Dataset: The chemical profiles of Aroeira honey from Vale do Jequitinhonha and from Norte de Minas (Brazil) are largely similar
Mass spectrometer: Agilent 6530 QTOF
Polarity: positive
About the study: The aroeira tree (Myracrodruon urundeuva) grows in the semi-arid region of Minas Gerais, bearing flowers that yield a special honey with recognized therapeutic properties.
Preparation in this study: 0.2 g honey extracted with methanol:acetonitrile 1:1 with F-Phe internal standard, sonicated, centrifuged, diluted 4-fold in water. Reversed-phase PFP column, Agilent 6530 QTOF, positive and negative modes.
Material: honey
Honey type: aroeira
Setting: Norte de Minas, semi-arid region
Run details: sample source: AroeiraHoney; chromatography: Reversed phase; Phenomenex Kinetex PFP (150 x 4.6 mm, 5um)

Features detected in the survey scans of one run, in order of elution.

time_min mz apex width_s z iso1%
7.58 243.942 1.1e3 12 - -
7.59 502.194 1.1e3 10 - -
7.61 148.112 2.1e3 4 - -
7.61 154.975 1.3e3 6 - -
7.62 580.223 2.6e3 5 1 41
7.62 150.114 1.7e3 6 - -
7.62 153.055 1.6e3 5 - -
7.62 391.209 1.6e3 5 - -
7.62 170.996 1.5e3 64 - -
7.64 312.233 1.1e3 15 - -
7.64 202.087 1.1e3 3 - -
7.64 136.063 3.4e3 4 - -
7.64 244.942 2.0e3 93 - -
7.64 126.968 1.3e3 9 - -
7.65 298.098 2.2e3 3 1 33
7.65 142.124 2.0e3 5 - -
7.65 231.085 1.4e3 6 - -
7.65 391.206 1.4e3 15 - -
7.66 188.128 1.4e3 4 - -
7.66 122.969 1.3e3 10 - -
7.66 140.957 1.3e3 9 - -
7.67 142.121 1.5e3 4 - -
7.67 287.108 1.3e3 4 - -
7.68 329.173 2.6e3 22 - -
7.68 149.060 2.2e3 13 - -
7.68 323.075 2.1e3 5 - -
7.68 303.146 1.4e3 9 - -
7.69 334.126 2.2e3 7 - -
7.69 245.077 1.5e3 4 - -
7.69 105.034 1.4e3 16 - -
7.69 315.157 2.2e3 12 - -
7.69 353.303 1.4e3 36 - -
7.69 398.182 1.2e3 4 - -
7.69 273.182 1.2e3 11 - -
7.70 162.092 1.4e3 13 - -
7.72 311.115 2.2e3 4 - -
7.72 303.144 2.1e3 4 - -
7.72 312.145 1.9e3 8 - -
7.72 389.177 1.4e3 7 - -
7.72 165.101 1.3e3 4 - -
7.72 135.081 1.1e3 7 - -
7.73 380.132 4.4e3 10 - -
7.73 367.101 3.8e3 12 - -
7.73 153.056 1.5e3 5 - -
7.73 158.154 1.2e3 8 - -
7.73 281.137 1.1e3 7 - -
7.74 128.951 2.0e3 25 - -
7.74 219.049 1.4e3 11 - -
7.74 441.802 1.3e3 16 - -
7.74 196.096 1.3e3 7 - -
7.75 322.129 3.2e3 10 - -
7.75 105.070 2.5e3 9 - -
7.75 239.088 1.4e3 3 - -
7.75 316.995 1.2e3 13 - -
7.75 143.034 1.1e3 8 - -
7.75 294.135 2.3e3 11 1 31
7.75 162.056 2.1e3 5 - -
7.76 265.025 1.8e3 14 - -
7.77 529.153 3.6e3 5 1 39
7.77 273.183 1.2e3 8 - -
7.78 153.139 3.3e3 40 - -
7.78 141.959 1.2e3 13 - -
7.78 266.138 1.2e3 6 - -
7.78 277.095 1.1e3 6 - -
7.79 309.099 2.0e3 10 - -
7.80 150.112 1.6e3 15 - -
7.80 131.930 3.6e3 225 - -
7.80 311.138 1.6e3 3 - -
7.80 128.143 1.4e3 12 - -
7.80 110.070 1.3e3 6 - -
7.81 367.151 1.5e3 5 - -
7.82 247.111 1.8e3 6 - -
7.82 363.117 1.3e3 21 - -
7.83 479.175 1.8e3 4 - -
7.83 133.066 1.3e3 8 - -
7.83 223.063 1.2e3 8 - -
7.85 425.191 1.4e3 7 - -
7.85 325.125 1.2e3 4 - -
7.85 275.111 2.2e3 13 - -
7.85 327.086 1.6e3 6 - -
7.85 306.154 1.5e3 6 - -
7.85 253.107 1.5e3 7 - -
7.85 216.981 1.4e3 16 - -
7.85 116.071 1.2e3 3 - -
7.86 227.125 4.4e3 4 - -
7.86 265.021 1.5e3 3 - -
7.86 287.112 1.3e3 3 - -
7.87 118.065 3.2e3 5 1 13
7.88 320.184 4.4e3 4 1 22
7.88 157.077 2.4e3 4 - -
7.88 242.139 1.4e3 5 - -
7.88 207.033 1.2e3 20 - -
7.88 317.120 1.2e3 10 - -
7.89 143.034 1.6e3 15 - -
7.89 152.981 1.3e3 22 - -
7.89 363.113 1.3e3 4 - -
7.89 122.969 1.1e3 2 - -
7.90 259.164 4.6e3 4 - -
7.90 127.039 2.5e3 6 - -
7.90 319.131 1.9e3 14 - -
7.90 312.112 1.3e3 5 - -
7.91 315.155 1.4e3 8 - -
7.91 309.124 1.2e3 9 - -
7.91 234.149 2.1e3 20 - -
7.91 245.080 1.1e3 7 - -
7.92 149.061 1.6e3 3 - -
7.93 312.235 1.1e3 8 - -
7.95 327.134 2.8e3 4 1 33
7.95 188.164 2.4e3 5 - -
7.95 202.143 2.2e3 4 - -
7.95 243.115 2.2e3 4 - -
7.95 142.124 1.6e3 5 - -
7.95 245.130 1.4e3 6 - -
7.95 325.127 1.2e3 6 - -
7.95 147.064 1.1e3 5 - -
7.96 144.068 3.2e3 4 - -
7.96 245.127 1.7e3 7 - -
7.96 109.102 1.4e3 4 - -
7.96 192.100 1.1e3 3 - -
7.96 387.163 1.6e3 7 - -
7.96 317.114 1.2e3 5 - -
7.96 193.928 1.1e3 12 - -
7.97 103.055 3.6e3 4 - -
7.97 337.140 2.6e3 16 - -
7.97 120.056 2.2e3 5 - -
7.97 141.005 1.7e3 11 - -
7.98 138.090 2.8e3 5 - -
7.98 136.081 2.8e3 6 - -
7.98 107.049 2.4e3 6 - -
7.98 108.057 2.4e3 4 - -
7.98 149.059 2.0e3 13 - -
7.98 117.058 1.4e3 3 - -
7.98 349.139 1.4e3 9 - -
7.98 119.050 1.4e3 5 - -
7.98 144.102 1.2e3 7 - -
7.98 139.092 1.1e3 4 - -
7.99 123.081 3.7e3 4 - -
7.99 118.042 3.7e3 4 - -
7.99 240.061 2.5e3 4 - -
7.99 138.093 2.1e3 6 - -
7.99 367.148 2.0e3 7 - -
7.99 265.022 1.8e3 7 - -
7.99 234.043 1.5e3 4 - -
7.99 391.208 1.4e3 7 - -
7.99 218.079 1.4e3 3 - -
7.99 501.156 1.3e3 4 - -
7.99 317.120 1.2e3 4 - -
8.00 323.161 2.1e3 3 - -
8.00 152.904 2.0e3 65 - -
8.00 271.115 1.6e3 3 - -
8.00 376.082 1.1e3 5 - -
8.01 521.182 1.9e3 9 - -
8.01 265.025 1.8e3 15 - -
8.01 316.998 1.6e3 8 - -
8.01 219.048 1.3e3 25 - -
8.01 305.152 1.2e3 12 - -
8.01 309.122 1.1e3 7 - -
8.02 320.186 4.3e3 5 1 33
8.02 114.067 1.4e3 13 - -
8.02 273.182 1.2e3 12 - -
8.02 231.121 2.4e3 15 - -
8.02 287.112 1.8e3 4 - -
8.02 166.959 1.1e3 15 - -
8.02 310.128 1.1e3 20 - -
8.03 116.931 1.8e3 4 - -
8.03 351.080 1.6e3 37 - -
8.04 272.093 3.3e3 4 1 26
8.04 924.015 1.1e3 24 - -
8.05 309.097 2.0e3 8 - -
8.05 319.129 1.9e3 4 - -
8.05 158.995 1.1e3 5 - -
8.06 114.092 3.1e3 32 - -
8.06 289.090 2.0e3 9 - -
8.07 122.060 4.6e3 5 - -
8.07 469.130 3.3e3 4 - -
8.07 248.092 1.2e3 6 - -
8.07 529.202 2.4e3 4 - -
8.07 170.997 1.4e3 28 - -
8.07 202.017 1.4e3 3 - -
8.07 301.090 1.3e3 4 - -
8.08 122.968 1.4e3 7 - -
8.08 164.071 1.2e3 4 - -
8.08 325.270 1.1e3 4 - -
8.10 121.029 3.9e3 5 - -
8.10 192.102 1.9e3 5 - -
8.10 234.148 1.7e3 4 - -
8.10 178.086 1.3e3 6 - -
8.11 315.156 2.0e3 35 1 33
8.12 132.044 2.7e3 5 - -
8.12 132.080 2.7e3 5 - -
8.12 440.153 1.9e3 4 - -
8.12 418.171 1.6e3 6 - -
8.12 323.073 1.6e3 7 - -
8.12 317.112 1.1e3 5 - -
8.12 143.034 1.1e3 6 - -
8.12 123.100 1.8e3 10 - -
8.12 156.138 1.6e3 6 - -
8.12 393.222 1.2e3 9 - -
8.13 242.091 1.6e3 3 - -
8.13 407.096 1.5e3 3 - -
